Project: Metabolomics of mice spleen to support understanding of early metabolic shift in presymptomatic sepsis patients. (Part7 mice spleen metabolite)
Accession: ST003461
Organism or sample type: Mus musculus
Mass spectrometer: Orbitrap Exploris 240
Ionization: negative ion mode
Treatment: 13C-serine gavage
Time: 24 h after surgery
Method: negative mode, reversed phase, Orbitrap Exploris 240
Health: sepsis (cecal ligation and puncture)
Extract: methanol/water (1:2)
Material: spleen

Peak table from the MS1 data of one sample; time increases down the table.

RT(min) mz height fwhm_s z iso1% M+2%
0.03 334.824 8.5e4 4 - - -
0.03 338.819 7.9e4 3 - - -
0.06 347.832 8.9e4 12 - - -
0.07 101.934 7.0e4 8 - - -
0.11 169.925 1.0e5 14 - - -
0.12 203.886 1.2e5 12 - - -
0.12 197.808 6.1e4 9 - - -
0.13 96.960 1.9e5 8 - - -
0.13 201.889 1.9e5 12 - - -
0.14 205.840 3.2e5 11 - - -
0.14 157.899 9.9e4 12 - - -
0.15 207.837 3.4e5 11 - - -
0.15 167.928 3.2e5 14 - - -
0.15 163.847 1.5e5 10 - - -
0.15 209.834 1.2e5 10 - - -
0.18 211.918 5.5e5 15 - - -
0.18 213.915 2.0e5 13 - - -
0.18 161.850 1.4e5 10 - - -
0.18 219.863 1.2e5 13 - - -
0.19 238.875 6.8e4 11 - - -
0.20 102.949 3.6e5 8 - - -
0.20 91.912 1.2e5 13 - - -
0.20 213.873 8.5e4 10 - - -
0.20 123.878 7.9e4 11 - - -
0.20 143.884 7.5e4 9 - - -
0.24 184.957 6.6e4 18 - - -
0.25 656.715 2.3e5 14 1 30 17
0.25 116.928 2.1e5 15 - - -
0.25 330.887 7.8e4 12 - - -
0.26 274.859 1.0e5 50 - - -
0.26 232.931 9.0e4 22 - - -
0.26 200.933 8.5e4 39 - - -
0.27 348.859 2.6e5 52 - - -
0.27 511.793 2.3e5 11 1 28 -
0.27 362.875 1.0e5 12 1 27 -
0.27 150.983 8.2e4 30 - - -
0.27 188.941 6.4e4 9 - - -
0.27 654.720 6.4e4 11 - - -
0.28 98.907 4.3e5 11 - - -
0.28 307.856 2.5e5 47 - - -
0.28 136.910 2.5e5 16 - - -
0.28 465.787 2.0e5 49 1 35 11
0.28 144.943 1.7e5 11 - - -
0.28 494.790 1.6e5 9 1 24 44
0.28 100.905 1.5e5 9 - - -
0.28 349.868 1.3e5 6 - - -
0.28 102.934 1.2e5 23 - - -
0.28 611.718 9.3e4 10 - - -
0.28 453.786 9.0e4 47 - - -
0.28 334.864 8.8e4 11 - - -
0.28 554.720 7.9e4 9 1 32 61
0.28 498.785 7.7e4 16 1 24 72
0.28 262.858 7.2e4 9 - - -
0.28 335.862 7.0e4 10 - - -
0.28 163.929 6.5e4 11 - - -
0.30 308.864 2.1e5 9 - - -
0.30 461.795 1.5e5 42 1 29 93
0.30 482.790 9.9e4 11 1 28 66
0.30 188.933 8.4e4 11 - - -
0.30 408.788 7.2e4 9 - - -
0.30 121.913 6.3e4 15 - - -
0.30 148.919 6.1e4 52 - - -
0.31 344.866 3.1e5 19 1 19 20
0.31 326.830 2.2e5 11 1 10 38
0.31 138.907 8.1e4 14 - - -
0.31 298.835 8.0e4 8 - - -
0.31 100.904 6.4e4 11 - - -
0.32 112.986 3.7e5 6 - - -
0.32 197.940 1.2e5 42 - - -
0.32 178.880 7.0e4 22 - - -
0.32 210.885 6.7e4 19 - - -
0.33 136.863 5.0e5 22 - - -
0.33 157.872 4.6e5 27 - - -
0.33 180.900 3.5e5 19 - - -
0.33 232.764 1.7e5 18 - - -
0.33 234.761 1.5e5 14 - - -
0.33 159.869 1.4e5 26 - - -
0.33 196.941 1.3e5 40 - - -
0.33 416.797 1.2e5 16 - - -
0.33 230.766 9.2e4 19 - - -
0.33 138.860 8.5e4 21 - - -
0.33 159.887 6.8e4 20 - - -
0.34 154.947 1.8e5 38 - - -
0.36 199.936 6.7e4 45 - - -
0.37 102.949 5.6e5 11 - - -
0.37 334.838 1.4e5 22 - - -
0.63 153.913 2.0e5 41 - - -
0.68 199.899 2.3e5 56 - - -
0.68 143.884 9.3e4 35 - - -
0.70 68.996 3.0e5 12 - - -
0.70 315.864 1.1e5 47 - - -
0.74 102.934 9.4e4 13 - - -
0.77 213.873 1.0e5 35 - - -
0.77 293.885 8.4e4 16 - - -
0.78 207.837 5.0e5 33 - - -
0.78 205.840 4.9e5 33 - - -
0.78 100.934 3.0e5 4 - - -
0.78 129.936 2.8e5 4 - - -
0.78 116.929 2.6e5 38 - - -
0.78 187.874 2.4e5 35 - - -
0.78 161.850 2.2e5 29 - - -
0.78 219.863 2.1e5 34 - - -
0.78 163.847 2.1e5 33 - - -
0.78 189.871 1.7e5 35 - - -
0.78 209.834 1.7e5 30 - - -
0.78 129.867 1.6e5 34 - - -
0.78 173.926 1.2e5 6 - - -
0.78 238.875 1.2e5 30 - - -
0.78 85.947 1.0e5 3 - - -
0.78 169.907 8.7e4 43 - - -
0.78 352.853 8.0e4 51 - - -
0.78 197.808 7.3e4 23 - - -
0.78 145.881 7.0e4 37 - - -
0.78 165.844 6.9e4 33 - - -
0.78 210.879 6.8e4 4 - - -
0.78 119.907 6.1e4 5 - - -
0.82 123.878 1.0e5 36 - - -
0.83 102.934 7.8e4 17 - - -
0.84 68.996 3.1e5 5 - - -
0.85 248.904 9.0e4 38 - - -
0.87 148.879 8.4e4 35 - - -
0.87 265.890 7.4e4 17 - - -
0.87 242.887 6.4e4 35 - - -
0.90 102.949 4.6e5 3 - - -
0.90 123.902 1.9e5 38 - - -
0.90 133.907 1.3e5 22 - - -
0.90 246.965 8.9e4 7 - - -
0.90 226.900 8.9e4 36 - - -
0.90 275.919 6.7e4 27 - - -
0.90 155.910 6.3e4 54 - - -
0.91 162.839 3.5e5 7 1 3 37
0.91 136.910 3.4e5 10 - - -
0.91 229.874 3.2e5 13 - - -
0.91 170.941 3.1e5 52 - - -
0.91 239.903 3.1e5 10 - - -
0.91 126.881 3.0e5 7 - - -
0.91 344.866 2.9e5 7 1 15 -
0.91 128.878 2.0e5 7 - - -
0.91 233.931 1.8e5 56 - - -
0.91 172.868 1.7e5 7 - - -
0.91 334.838 1.6e5 7 1 17 44
0.91 326.830 1.3e5 7 1 16 34
0.91 187.861 1.3e5 6 - - -
0.91 182.897 1.2e5 7 - - -
0.91 179.981 1.2e5 7 - - -
0.91 231.871 1.1e5 58 - - -
0.91 207.976 1.1e5 7 - - -
0.91 138.907 1.0e5 9 - - -
0.91 349.868 8.7e4 7 - - -
0.91 215.926 8.1e4 7 - - -
0.91 163.929 7.7e4 5 - - -
0.91 248.887 7.4e4 6 - - -
0.91 210.950 7.1e4 7 - - -
0.91 149.887 6.6e4 7 - - -
0.93 68.996 4.0e5 5 - - -
0.93 219.845 1.7e5 40 - - -
0.93 223.902 1.4e5 42 - - -
0.94 160.893 6.8e4 46 - - -
0.94 195.811 6.3e4 16 - - -
0.95 102.949 3.9e5 7 - - -
0.95 212.882 7.9e4 7 - - -
0.95 159.894 6.2e4 11 - - -
0.95 275.880 6.1e4 42 - - -
0.95 193.877 6.1e4 7 - - -
0.96 160.842 3.7e5 6 1 3 -
0.96 170.871 2.5e5 7 - - -
0.96 257.914 1.2e5 14 - - -
0.96 183.848 9.3e4 6 - - -
0.96 197.890 9.1e4 6 - - -
0.96 153.900 8.8e4 6 - - -
0.96 189.858 7.3e4 6 - - -
0.96 92.920 7.0e4 6 - - -
0.97 210.885 8.0e4 7 - - -
0.98 221.842 1.1e5 39 - - -
0.99 597.151 1.2e5 3 2 42 -
0.99 220.909 6.3e4 37 - - -
1.00 179.936 2.1e5 52 - - -
1.00 143.935 1.8e5 57 - - -
1.01 163.941 3.4e5 53 - - -
1.01 402.917 2.8e5 3 1 29 -
1.01 294.880 2.6e5 4 1 25 45
1.01 131.984 2.4e5 3 - - -
1.01 302.874 2.2e5 3 - - -
1.01 418.890 1.8e5 3 1 27 33
1.01 320.886 1.8e5 3 - - -
1.01 386.939 1.6e5 3 - - -
1.01 312.903 1.5e5 2 - - -
1.01 434.867 1.4e5 3 - - -
1.01 289.949 1.3e5 3 - - -
1.01 275.906 1.2e5 4 - - -
1.01 178.949 1.1e5 3 - - -
1.01 144.904 1.0e5 3 - - -
1.01 303.913 9.0e4 20 - - -
1.01 260.919 8.4e4 3 - - -
1.01 387.940 8.2e4 3 - - -
1.01 532.874 8.1e4 3 - - -
1.01 388.937 7.9e4 3 - - -
1.01 516.898 7.9e4 3 - - -
1.01 102.989 7.6e4 3 - - -
1.01 340.946 7.5e4 3 - - -
1.01 276.876 7.2e4 2 - - -
1.01 325.881 7.2e4 2 - - -
1.01 535.647 7.0e4 3 - - -
1.01 205.936 6.8e4 42 - - -
1.01 317.886 6.7e4 3 - - -
1.01 154.933 6.6e4 3 - - -
1.01 307.908 6.2e4 3 - - -
1.01 312.917 6.1e4 3 - - -
1.01 302.914 6.1e4 3 - - -
1.01 274.879 6.1e4 2 - - -
1.03 304.870 2.6e5 5 1 18 63
1.03 136.872 2.3e5 4 - - -
1.03 134.875 1.9e5 4 - - -
1.03 180.862 1.1e5 4 - - -
1.03 178.865 8.5e4 5 - - -
1.03 566.625 7.8e4 3 - - -
1.03 110.943 7.1e4 3 - - -
1.03 100.914 6.3e4 3 - - -
1.04 170.833 3.0e5 3 - - -
1.05 625.187 4.3e5 3 - - -
1.05 160.842 1.1e5 2 - - -
1.06 226.966 1.1e5 2 - - -
1.06 282.157 7.4e4 3 - - -
1.07 178.880 3.2e5 2 - - -
1.08 248.960 5.5e5 3 - - -
1.08 232.130 4.5e5 3 1 11 -
1.08 248.918 2.2e5 3 - - -
1.08 327.010 2.1e5 3 - - -
1.08 121.913 1.7e5 2 - - -
1.08 300.118 1.4e5 3 - - -
1.08 342.877 8.9e4 3 - - -
1.08 198.945 7.5e4 3 - - -
1.08 258.916 7.2e4 3 - - -
1.09 232.902 5.1e5 3 - - -
1.09 157.872 4.9e5 4 - - -
1.09 342.984 4.0e5 3 - - -
1.09 176.936 3.2e5 3 - - -
1.09 202.120 2.6e5 3 - - -
1.09 194.946 2.0e5 3 - - -
1.09 198.918 1.8e5 3 - - -
1.09 98.974 1.0e5 3 - - -
1.10 291.121 5.1e5 3 - - -
1.10 258.039 4.6e5 4 1 13 -
1.10 289.033 2.6e5 4 - - -
1.10 273.038 1.4e5 3 - - -
1.10 356.999 1.2e5 3 - - -
1.12 172.842 2.4e5 3 - - -
1.12 239.017 1.8e5 3 - - -
1.12 244.963 1.4e5 3 - - -
1.12 155.866 1.0e5 3 - - -
1.12 168.991 9.2e4 5 - - -
1.12 138.860 8.6e4 6 - - -
1.13 136.863 4.9e5 6 - - -
1.13 161.850 4.5e5 3 - - -
1.13 179.056 4.4e5 3 - - -
1.13 163.847 4.2e5 3 - - -
1.13 229.012 3.8e5 3 - - -
1.13 125.873 2.9e5 3 - - -
1.13 209.834 2.9e5 3 - - -
1.13 115.004 2.4e5 4 - - -
1.13 114.020 2.4e5 3 - - -
1.13 174.839 2.4e5 3 - - -
1.13 171.006 2.3e5 4 - - -
1.13 209.030 2.2e5 5 - - -
1.13 127.870 1.9e5 3 - - -
1.13 105.039 1.8e5 3 - - -
1.13 201.071 1.5e5 3 - - -
1.13 259.940 1.5e5 3 - - -
1.13 107.045 1.4e5 3 - - -
1.13 165.844 1.3e5 3 - - -
1.13 203.074 7.7e4 4 - - -
1.13 174.829 6.5e4 5 - - -
1.14 88.040 5.1e5 3 - - -
1.14 384.037 4.3e5 3 - - -
1.14 113.036 4.0e5 3 - - -
1.14 193.035 3.9e5 5 - - -
1.14 79.957 3.6e5 2 - - -
1.14 87.009 3.0e5 4 - - -
1.14 111.009 3.0e5 5 - - -
1.14 251.018 2.0e5 2 - - -
1.14 221.984 1.9e5 3 - - -
1.14 254.034 1.6e5 3 - - -
1.14 215.869 1.3e5 4 - - -
1.14 99.009 1.3e5 4 - - -
1.14 217.866 9.5e4 4 - - -
1.14 137.036 8.9e4 3 - - -
1.14 223.932 8.5e4 3 - - -
1.14 85.029 8.2e4 4 - - -
1.15 260.125 5.6e5 4 - - -
1.15 307.073 4.8e5 3 - - -
1.15 273.157 4.1e5 3 - - -
1.15 271.827 3.4e5 3 - - -
1.15 242.115 2.3e5 3 - - -
1.15 269.938 1.9e5 3 - - -
1.15 178.815 1.9e5 3 - - -
1.15 267.072 1.3e5 3 - - -
1.15 165.837 9.3e4 4 - - -
1.16 233.930 5.2e5 4 - - -
1.16 175.942 4.7e5 7 - - -
1.16 189.940 4.0e5 4 - - -
1.16 246.146 2.9e5 4 - - -
1.16 96.960 2.7e5 7 - - -
1.16 142.944 2.7e5 4 - - -
1.16 300.049 2.3e5 4 - - -
1.16 129.936 2.2e5 8 - - -
1.16 366.109 2.2e5 3 - - -
1.16 133.014 1.5e5 7 - - -
1.16 310.941 1.5e5 3 - - -
1.16 221.926 1.3e5 3 - - -
1.16 203.937 8.6e4 3 - - -
1.16 269.089 8.0e4 3 - - -
1.16 176.942 6.5e4 5 - - -
1.17 186.934 4.1e5 4 - - -
1.17 141.936 3.6e5 4 - - -
1.17 181.029 2.4e5 3 - - -
1.17 221.903 1.9e5 3 - - -
1.17 168.981 1.4e5 3 - - -
1.17 172.830 1.2e5 3 - - -
1.17 85.947 7.6e4 8 - - -
1.18 166.018 2.8e5 3 - - -
1.18 238.051 1.9e5 3 - - -
1.18 245.089 1.5e5 3 - - -
1.18 211.084 1.3e5 3 - - -
1.18 236.078 9.2e4 2 - - -
1.19 258.979 5.2e5 3 - - -
1.19 127.051 4.4e5 3 - - -
1.19 316.001 1.9e5 3 - - -
1.19 248.108 1.6e5 3 - - -
1.19 103.004 1.6e5 4 - - -
1.19 285.990 1.4e5 3 - - -
1.20 255.110 3.9e5 3 - - -
1.20 124.991 3.6e5 3 - - -
1.20 298.114 3.5e5 3 - - -
1.20 355.136 3.4e5 3 - - -
1.20 156.078 3.1e5 3 - - -
1.20 163.025 2.4e5 3 - - -
1.20 178.083 2.2e5 3 - - -
1.20 113.072 2.1e5 3 - - -
1.20 184.073 2.1e5 2 - - -
1.20 174.102 1.2e5 2 - - -
1.20 226.039 1.1e5 3 - - -
1.20 176.070 1.0e5 3 - - -
1.21 282.121 1.9e5 3 - - -
1.21 181.072 1.6e5 5 - - -
1.21 154.015 1.4e5 3 - - -
1.21 273.030 8.0e4 3 - - -
1.21 222.072 7.5e4 3 - - -
1.22 151.077 3.6e5 3 - - -
1.22 286.974 3.1e5 3 - - -
1.22 403.149 2.9e5 3 - - -
1.22 245.971 2.7e5 3 - - -
1.22 353.089 2.4e5 2 - - -
1.22 363.121 2.4e5 3 - - -
1.22 152.996 1.5e5 3 - - -
1.22 111.009 1.4e5 4 - - -
1.22 113.024 1.4e5 5 - - -
1.22 161.046 1.3e5 7 - - -
1.22 75.009 9.3e4 5 - - -
1.22 315.081 6.9e4 2 - - -
1.24 259.105 3.8e5 5 - - -
1.24 393.132 3.5e5 3 - - -
1.24 383.100 3.3e5 3 - - -
1.24 366.109 3.2e5 4 - - -
1.24 322.083 1.8e5 2 - - -
1.24 71.014 1.7e5 7 - - -
1.24 347.019 1.7e5 3 - - -
1.24 253.050 1.6e5 3 - - -
1.24 346.011 1.1e5 3 - - -
1.24 235.942 1.1e5 3 - - -
1.24 268.105 1.0e5 3 - - -
1.24 369.122 1.0e5 3 - - -
1.24 319.984 8.7e4 3 - - -
1.24 118.993 8.6e4 22 - - -
1.24 143.035 7.5e4 5 - - -
1.25 224.804 3.9e5 3 - - -
1.25 217.048 3.0e5 5 - - -
1.25 226.801 2.6e5 3 - - -
1.25 219.046 9.6e4 4 - - -
1.26 275.054 4.3e5 3 - - -
1.26 260.137 3.7e5 3 1 9 -
1.26 427.127 1.8e5 3 - - -
1.26 283.105 1.7e5 4 1 14 -
1.26 239.077 1.5e5 2 - - -
1.26 277.051 1.4e5 3 - - -
1.26 288.132 9.8e4 3 - - -
1.26 213.017 7.2e4 3 - - -
1.27 397.116 3.8e5 3 1 15 -
1.27 120.013 3.1e5 3 - - -
1.27 101.024 2.5e5 6 - - -
1.27 415.157 1.3e5 3 - - -
1.27 385.146 1.2e5 4 - - -
1.27 396.120 8.6e4 3 - - -
1.27 272.063 8.2e4 4 - - -
1.28 230.126 3.7e5 3 1 8 -
1.28 119.035 3.3e5 9 - - -
1.28 194.103 2.8e5 3 - - -
1.28 88.040 1.6e5 3 - - -
1.28 287.148 1.1e5 3 - - -
1.28 159.078 9.9e4 3 - - -
1.28 113.989 8.9e4 9 - - -
